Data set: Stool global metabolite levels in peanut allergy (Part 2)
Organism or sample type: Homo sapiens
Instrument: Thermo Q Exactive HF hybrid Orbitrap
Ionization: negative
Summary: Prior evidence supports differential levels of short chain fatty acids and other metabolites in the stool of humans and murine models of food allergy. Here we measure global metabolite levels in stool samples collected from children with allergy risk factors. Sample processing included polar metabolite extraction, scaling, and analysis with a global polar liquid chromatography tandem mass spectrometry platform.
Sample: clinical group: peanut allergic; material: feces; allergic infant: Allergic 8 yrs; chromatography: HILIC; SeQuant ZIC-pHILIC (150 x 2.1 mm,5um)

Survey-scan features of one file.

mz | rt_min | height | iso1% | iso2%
117.074 | 11.89 | 4.8e4 | - | -
184.061 | 11.89 | 4.0e4 | - | -
151.039 | 11.89 | 3.5e4 | - | -
117.055 | 11.89 | 3.4e4 | - | -
159.029 | 11.92 | 1.2e5 | - | -
290.088 | 11.92 | 6.2e4 | - | -
134.960 | 11.92 | 4.9e4 | - | -
156.030 | 11.92 | 4.8e4 | - | -
122.024 | 11.92 | 4.4e4 | - | -
266.088 | 11.92 | 4.3e4 | - | -
125.024 | 11.92 | 4.3e4 | - | -
181.014 | 11.94 | 1.4e5 | - | -
115.075 | 11.94 | 9.0e4 | - | -
319.134 | 11.94 | 6.9e4 | - | -
115.039 | 11.94 | 5.8e4 | - | -
173.958 | 11.94 | 3.4e4 | - | -
129.091 | 11.94 | 3.3e4 | - | -
160.061 | 11.96 | 1.5e5 | - | -
101.023 | 11.96 | 9.9e4 | - | -
132.056 | 11.96 | 8.8e4 | - | -
143.034 | 11.96 | 7.3e4 | - | -
259.046 | 11.96 | 5.1e4 | - | -
123.901 | 11.96 | 4.4e4 | - | -
320.099 | 11.96 | 4.4e4 | - | -
138.019 | 11.96 | 4.3e4 | - | -
319.067 | 11.96 | 3.9e4 | - | -
85.011 | 11.96 | 3.6e4 | - | -
189.040 | 11.98 | 9.3e4 | - | -
129.055 | 11.98 | 5.7e4 | - | -
245.066 | 11.98 | 5.6e4 | - | -
91.039 | 11.98 | 5.4e4 | - | -
216.012 | 11.98 | 4.5e4 | - | -
264.109 | 11.98 | 4.2e4 | - | -
301.065 | 11.98 | 3.8e4 | - | -
146.082 | 11.98 | 3.6e4 | - | -
214.036 | 11.98 | 3.4e4 | - | -
111.019 | 12.00 | 5.8e4 | - | -
89.008 | 12.00 | 5.6e4 | - | -
264.073 | 12.00 | 5.1e4 | - | -
299.136 | 12.00 | 4.8e4 | - | -
287.050 | 12.00 | 3.8e4 | - | -
443.178 | 12.00 | 3.8e4 | - | -
114.055 | 12.00 | 3.4e4 | - | -
103.039 | 12.00 | 3.4e4 | - | -
154.011 | 12.02 | 1.5e5 | - | -
202.035 | 12.02 | 7.7e4 | - | -
474.146 | 12.02 | 5.9e4 | - | -
98.024 | 12.02 | 4.4e4 | - | -
271.046 | 12.05 | 1.0e5 | - | -
451.193 | 12.05 | 9.8e4 | - | -
132.057 | 12.05 | 9.3e4 | - | -
105.935 | 12.05 | 3.8e4 | - | -
244.046 | 12.05 | 3.6e4 | - | -
115.003 | 12.05 | 3.3e4 | - | -
74.993 | 12.07 | 2.0e5 | - | -
315.039 | 12.07 | 1.2e5 | 13 | -
203.001 | 12.07 | 9.7e4 | - | -
115.039 | 12.07 | 7.2e4 | - | -
148.045 | 12.07 | 6.2e4 | - | -
203.019 | 12.07 | 5.5e4 | - | -
89.008 | 12.07 | 5.4e4 | - | -
342.112 | 12.07 | 4.8e4 | - | -
94.996 | 12.07 | 4.5e4 | - | -
204.051 | 12.07 | 4.0e4 | - | -
239.067 | 12.07 | 3.8e4 | - | -
111.008 | 12.07 | 3.6e4 | - | -
297.098 | 12.09 | 2.1e5 | 15 | -
166.014 | 12.09 | 1.2e5 | 12 | -
249.098 | 12.09 | 9.8e4 | 17 | -
162.048 | 12.09 | 6.9e4 | - | -
96.976 | 12.09 | 5.9e4 | - | -
89.039 | 12.09 | 5.3e4 | - | -
143.034 | 12.09 | 4.9e4 | - | -
299.088 | 12.09 | 3.6e4 | - | -
163.006 | 12.11 | 2.0e5 | - | -
228.171 | 12.11 | 1.3e5 | - | -
193.017 | 12.11 | 8.6e4 | - | -
308.099 | 12.11 | 7.7e4 | - | -
117.055 | 12.11 | 4.2e4 | - | -
130.050 | 12.11 | 4.1e4 | - | -
259.118 | 12.11 | 3.7e4 | - | -
248.023 | 12.13 | 7.6e4 | - | -
264.051 | 12.13 | 7.1e4 | - | -
205.035 | 12.13 | 6.7e4 | - | -
102.055 | 12.13 | 4.7e4 | - | -
188.986 | 12.16 | 1.9e5 | - | -
108.041 | 12.16 | 1.4e5 | - | -
80.974 | 12.16 | 7.0e4 | - | -
404.104 | 12.16 | 6.0e4 | - | -
111.019 | 12.16 | 5.5e4 | - | -
90.985 | 12.16 | 5.2e4 | - | -
378.104 | 12.16 | 4.8e4 | - | -
495.170 | 12.16 | 4.3e4 | - | -
98.966 | 12.16 | 4.1e4 | - | -
115.039 | 12.18 | 4.6e4 | - | -
179.056 | 12.18 | 3.8e4 | - | -
90.027 | 12.20 | 7.9e4 | - | -
90.027 | 12.23 | 4.8e4 | - | -
199.024 | 12.25 | 1.4e5 | 10 | -
277.057 | 12.25 | 3.9e4 | - | -
105.935 | 12.25 | 3.6e4 | - | -
286.104 | 12.27 | 5.8e4 | - | -
123.901 | 12.27 | 5.2e4 | - | -
222.077 | 12.27 | 4.6e4 | - | -
109.029 | 12.27 | 3.7e4 | - | -
129.091 | 12.27 | 3.3e4 | - | -
115.076 | 12.29 | 8.0e4 | - | -
91.039 | 12.29 | 6.2e4 | - | -
247.093 | 12.29 | 5.5e4 | - | -
111.044 | 12.29 | 4.7e4 | - | -
237.084 | 12.29 | 3.6e4 | - | -
196.070 | 12.31 | 1.2e5 | - | -
162.077 | 12.31 | 7.2e4 | - | -
128.034 | 12.31 | 6.1e4 | - | -
349.184 | 12.31 | 5.1e4 | - | -
134.960 | 12.31 | 4.4e4 | - | -
140.965 | 12.31 | 4.1e4 | - | -
289.140 | 12.31 | 3.5e4 | - | -
379.172 | 12.33 | 1.3e5 | 17 | -
151.529 | 12.33 | 5.7e4 | - | -
146.998 | 12.35 | 1.6e5 | 6 | -
195.040 | 12.35 | 1.3e5 | - | -
103.039 | 12.35 | 7.3e4 | - | -
174.985 | 12.35 | 6.4e4 | - | -
489.145 | 12.35 | 5.2e4 | - | -
316.115 | 12.35 | 4.9e4 | - | -
334.125 | 12.35 | 3.3e4 | - | -
87.008 | 12.38 | 7.9e4 | - | -
169.011 | 12.38 | 5.1e4 | - | -
85.028 | 12.38 | 4.9e4 | - | -
103.998 | 12.38 | 3.3e4 | - | -
99.008 | 12.40 | 1.4e5 | - | -
166.957 | 12.40 | 6.3e4 | - | -
89.008 | 12.40 | 5.9e4 | - | -
221.012 | 12.40 | 4.1e4 | - | -
139.001 | 12.40 | 3.8e4 | - | -
245.114 | 12.40 | 3.5e4 | - | -
166.054 | 12.42 | 1.1e5 | - | -
103.039 | 12.42 | 9.2e4 | - | -
111.019 | 12.42 | 6.9e4 | - | -
165.055 | 12.42 | 6.7e4 | - | -
122.967 | 12.42 | 4.9e4 | - | -
291.120 | 12.42 | 4.3e4 | - | -
151.039 | 12.42 | 4.0e4 | - | -
295.067 | 12.42 | 3.4e4 | - | -
101.023 | 12.44 | 1.2e5 | - | -
165.019 | 12.44 | 8.0e4 | - | -
123.027 | 12.44 | 4.2e4 | - | -
156.942 | 12.44 | 3.8e4 | - | -
113.023 | 12.44 | 3.3e4 | - | -
334.033 | 12.46 | 5.7e4 | - | -
96.976 | 12.46 | 5.0e4 | - | -
115.039 | 12.46 | 3.9e4 | - | -
306.083 | 12.46 | 3.8e4 | - | -
335.146 | 12.46 | 3.7e4 | - | -
305.135 | 12.49 | 5.9e4 | - | -
128.035 | 12.49 | 3.7e4 | - | -
230.013 | 12.51 | 1.5e5 | 9 | -
201.040 | 12.51 | 9.5e4 | - | -
358.162 | 12.51 | 9.3e4 | 18 | -
95.979 | 12.51 | 5.2e4 | - | -
167.017 | 12.51 | 3.8e4 | - | -
122.967 | 12.51 | 3.5e4 | - | -
203.067 | 12.51 | 3.5e4 | - | -
134.960 | 12.53 | 6.8e4 | - | -
156.942 | 12.53 | 4.9e4 | - | -
103.050 | 12.53 | 4.9e4 | - | -
140.965 | 12.53 | 4.9e4 | - | -
245.938 | 12.53 | 4.8e4 | - | -
203.019 | 12.53 | 3.8e4 | - | -
103.998 | 12.53 | 3.4e4 | - | -
191.056 | 12.55 | 5.4e4 | - | -
91.039 | 12.55 | 4.5e4 | - | -
157.014 | 12.55 | 4.3e4 | - | -
82.502 | 12.57 | 9.7e4 | - | -
187.996 | 12.57 | 4.3e4 | - | -
115.039 | 12.57 | 4.1e4 | - | -
110.984 | 12.59 | 8.7e4 | - | -
433.183 | 12.61 | 7.6e4 | - | -
216.135 | 12.61 | 6.4e4 | - | -
111.019 | 12.61 | 5.5e4 | - | -
189.040 | 12.61 | 3.7e4 | - | -
365.156 | 12.61 | 3.5e4 | - | -
313.140 | 12.63 | 1.8e5 | 14 | -
169.014 | 12.63 | 6.8e4 | - | -
305.088 | 12.63 | 6.3e4 | - | -
89.038 | 12.63 | 5.6e4 | - | -
116.016 | 12.63 | 5.1e4 | - | -
294.083 | 12.63 | 4.7e4 | - | -
207.051 | 12.69 | 3.7e4 | - | -
275.125 | 12.72 | 3.9e4 | - | -
121.029 | 12.74 | 1.3e5 | - | -
128.035 | 12.74 | 4.6e4 | - | -
94.963 | 12.74 | 4.2e4 | - | -
96.976 | 12.74 | 3.8e4 | - | -
123.027 | 12.74 | 3.6e4 | - | -
94.997 | 12.74 | 3.4e4 | - | -
128.017 | 12.76 | 1.6e5 | - | -
163.024 | 12.76 | 1.0e5 | - | -
140.965 | 12.76 | 5.9e4 | - | -
